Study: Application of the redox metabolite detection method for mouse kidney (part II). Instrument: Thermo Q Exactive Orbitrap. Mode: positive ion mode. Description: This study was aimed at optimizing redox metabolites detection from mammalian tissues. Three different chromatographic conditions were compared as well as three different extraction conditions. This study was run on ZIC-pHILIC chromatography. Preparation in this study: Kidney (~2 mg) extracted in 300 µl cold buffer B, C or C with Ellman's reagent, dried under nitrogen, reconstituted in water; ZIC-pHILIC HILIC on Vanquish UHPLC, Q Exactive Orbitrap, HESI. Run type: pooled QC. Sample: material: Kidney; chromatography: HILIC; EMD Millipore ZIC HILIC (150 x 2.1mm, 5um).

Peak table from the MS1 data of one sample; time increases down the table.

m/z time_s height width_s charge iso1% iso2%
203.128 185 1.4e5 7 - - -
258.170 185 1.2e5 19 - - -
358.980 185 1.2e5 9 - - -
139.112 185 1.0e5 10 - - -
250.051 185 9.2e4 10 - - -
127.112 186 7.3e5 22 - - -
103.955 186 3.5e5 13 - - -
407.269 186 3.4e5 65 - - -
245.149 186 3.2e5 19 - - -
178.122 186 2.6e5 69 - - -
275.105 186 2.5e5 27 - - -
176.055 186 2.4e5 19 - - -
436.160 186 2.4e5 25 - - -
167.107 186 2.0e5 22 - - -
118.086 186 2.0e5 18 - - -
188.128 186 1.5e5 21 - - -
267.133 186 1.4e5 21 - - -
482.324 186 1.4e5 26 - - -
416.373 186 1.3e5 29 - - -
123.040 186 1.2e5 29 - - -
417.020 186 1.2e5 15 - - -
113.060 186 1.2e5 21 - - -
117.102 186 1.2e5 9 - - -
267.118 186 1.2e5 12 - - -
230.102 186 1.1e5 13 - - -
725.528 186 1.0e5 7 - - -
284.934 186 1.0e5 9 - - -
350.326 186 9.5e4 18 - - -
516.426 188 8.2e5 180 - - -
253.190 188 5.5e5 18 - - -
415.042 188 1.9e5 29 - - -
105.954 188 1.6e5 26 - - -
115.964 188 1.1e5 35 - - -
636.166 188 9.9e4 21 - - -
294.227 188 9.2e4 9 - - -
746.570 188 8.9e4 16 - - -
432.123 189 9.1e5 32 1 25 -
544.457 189 5.7e5 66 - - -
304.299 189 5.0e5 37 - - -
221.106 189 4.8e5 13 - - -
436.342 189 3.0e5 72 - - -
572.488 189 2.8e5 63 - - -
123.045 189 2.2e5 15 - - -
191.066 189 1.9e5 12 - - -
343.136 189 1.6e5 18 - - -
260.149 189 1.2e5 28 - - -
338.181 191 3.1e5 19 - - -
238.020 191 2.8e5 15 - - -
903.819 191 2.6e5 63 - - -
412.209 191 1.3e5 12 - - -
247.166 191 1.2e5 34 - - -
262.164 192 5.1e5 21 - - -
333.334 192 4.7e5 40 - - -
127.050 192 4.1e5 16 - - -
79.041 192 3.7e5 15 - - -
307.222 192 2.5e5 16 - - -
930.846 192 1.8e5 48 - - -
438.092 192 1.7e5 35 - - -
166.097 192 1.2e5 45 - - -
188.176 192 1.2e5 37 - - -
206.048 194 8.0e5 15 - - -
244.154 194 5.1e5 23 - - -
90.055 194 3.3e5 16 - - -
80.049 194 2.8e5 13 - - -
228.087 194 1.4e5 9 - - -
318.227 194 1.4e5 31 - - -
209.153 194 1.3e5 66 - - -
610.184 194 1.0e5 48 - - -
437.345 194 1.0e5 19 - - -
477.950 195 6.6e5 23 - - -
203.139 195 4.7e5 29 - - -
178.053 195 2.9e5 16 - - -
170.117 195 2.1e5 24 - - -
97.991 195 1.5e5 47 - - -
204.123 195 1.4e5 26 - - -
78.034 195 1.3e5 12 - - -
233.186 195 1.3e5 13 - - -
107.070 195 1.2e5 18 - - -
236.185 195 1.2e5 13 - - -
151.112 195 1.1e5 45 - - -
302.196 196 6.6e5 19 1 19 -
123.061 196 6.2e5 15 - - -
120.065 196 5.7e5 15 - - -
154.050 196 5.2e5 10 - - -
136.039 196 4.4e5 12 - - -
464.373 196 2.5e5 57 - - -
877.804 196 2.5e5 28 1 66 -
172.115 196 2.5e5 201 - - -
131.016 196 1.8e5 15 - - -
268.175 196 1.7e5 10 - - -
901.803 196 1.6e5 51 - - -
193.143 196 1.4e5 23 - - -
246.097 196 1.3e5 12 - - -
846.753 196 1.3e5 26 - - -
305.303 196 1.3e5 32 - - -
130.086 198 9.0e5 16 - - -
146.081 198 8.4e5 16 - - -
284.196 198 8.0e5 57 - - -
170.092 198 6.7e5 16 - - -
339.264 198 4.0e5 70 - - -
545.461 198 2.4e5 60 - - -
150.058 198 2.3e5 29 - - -
154.097 198 2.2e5 16 - - -
167.093 198 2.1e5 16 - - -
269.149 198 1.5e5 19 - - -
268.201 198 1.3e5 18 - - -
186.112 198 1.2e5 38 - - -
214.107 198 1.1e5 10 - - -
86.060 198 1.1e5 21 - - -
378.159 198 1.0e5 13 - - -
151.012 198 1.0e5 12 - - -
116.053 198 9.9e4 49 - - -
76.039 198 8.8e4 13 - - -
144.065 199 3.8e5 23 - - -
227.147 199 2.7e5 26 - - -
369.351 199 1.3e5 41 - - -
204.087 199 1.2e5 19 - - -
330.008 199 1.2e5 12 - - -
404.128 199 8.6e4 16 - - -
476.394 199 8.5e4 6 - - -
161.092 201 6.6e5 16 - - -
874.785 201 3.2e5 75 - - -
220.137 201 2.0e5 18 - - -
488.889 201 1.8e5 12 - - -
931.851 201 1.4e5 16 - - -
492.405 201 1.3e5 59 - - -
524.234 201 1.2e5 25 - - -
141.102 201 9.9e4 9 - - -
239.149 201 9.5e4 13 - - -
876.800 202 3.5e5 61 - - -
472.915 202 2.6e5 15 - - -
408.272 202 1.2e5 28 - - -
398.167 202 1.1e5 18 - - -
328.011 202 1.1e5 57 - - -
136.062 204 5.1e5 22 - - -
192.086 204 4.5e5 15 - - -
141.066 204 2.5e5 13 - - -
251.090 204 2.5e5 16 - - -
444.163 204 1.4e5 18 - - -
285.200 204 1.4e5 34 - - -
326.207 204 1.4e5 41 - - -
314.196 204 1.2e5 19 - - -
144.138 204 1.2e5 26 - - -
74.099 204 9.2e4 13 - - -
278.149 205 8.7e5 18 1 17 -
188.092 205 5.9e5 19 - - -
428.189 205 3.9e5 18 1 27 -
263.102 205 3.4e5 16 - - -
130.065 205 1.8e5 18 - - -
308.160 205 1.8e5 16 - - -
193.002 205 1.1e5 31 - - -
140.082 205 8.2e4 20 - - -
269.095 207 5.2e5 22 - - -
448.290 207 1.4e5 43 - - -
139.112 207 1.0e5 25 - - -
148.097 207 1.0e5 15 - - -
820.737 207 8.0e4 7 - - -
517.429 208 2.5e5 84 - - -
878.877 208 1.9e5 13 - - -
850.784 208 1.8e5 72 - - -
905.834 208 1.7e5 44 - - -
449.969 208 1.5e5 19 - - -
472.175 208 1.4e5 10 - - -
191.121 208 1.3e5 16 - - -
171.185 208 9.6e4 10 - - -
234.096 210 2.3e5 28 - - -
354.156 210 2.2e5 9 - - -
410.940 210 2.1e5 20 - - -
532.015 210 1.7e5 10 - - -
868.887 210 1.6e5 9 - - -
368.228 210 1.6e5 20 - - -
456.917 210 1.1e5 13 - - -
461.168 210 1.0e5 23 - - -
380.191 210 9.9e4 12 - - -
84.508 210 9.1e4 25 - - -
88.176 210 8.2e4 29 - - -
475.138 210 8.2e4 9 - - -
116.107 210 7.9e4 17 - - -
127.086 210 7.3e4 12 - - -
354.285 210 6.8e4 12 - - -
300.091 211 8.9e5 12 - - -
233.149 211 4.6e5 31 - - -
382.207 211 4.1e5 17 1 19 -
116.070 211 3.6e5 15 - - -
229.154 211 2.7e5 32 - - -
440.943 211 2.7e5 15 - - -
263.069 211 2.1e5 22 - - -
266.138 211 1.8e5 19 - - -
253.118 211 1.8e5 35 - - -
187.071 211 1.4e5 29 - - -
279.134 211 1.2e5 25 - - -
146.027 211 1.1e5 15 - - -
133.049 211 1.1e5 13 - - -
288.118 211 1.0e5 13 - - -
290.196 211 9.8e4 9 - - -
216.086 211 8.8e4 17 - - -
139.050 213 7.3e5 19 - - -
121.040 213 5.5e5 17 - - -
836.915 213 3.4e5 15 - - -
852.889 213 2.2e5 12 - - -
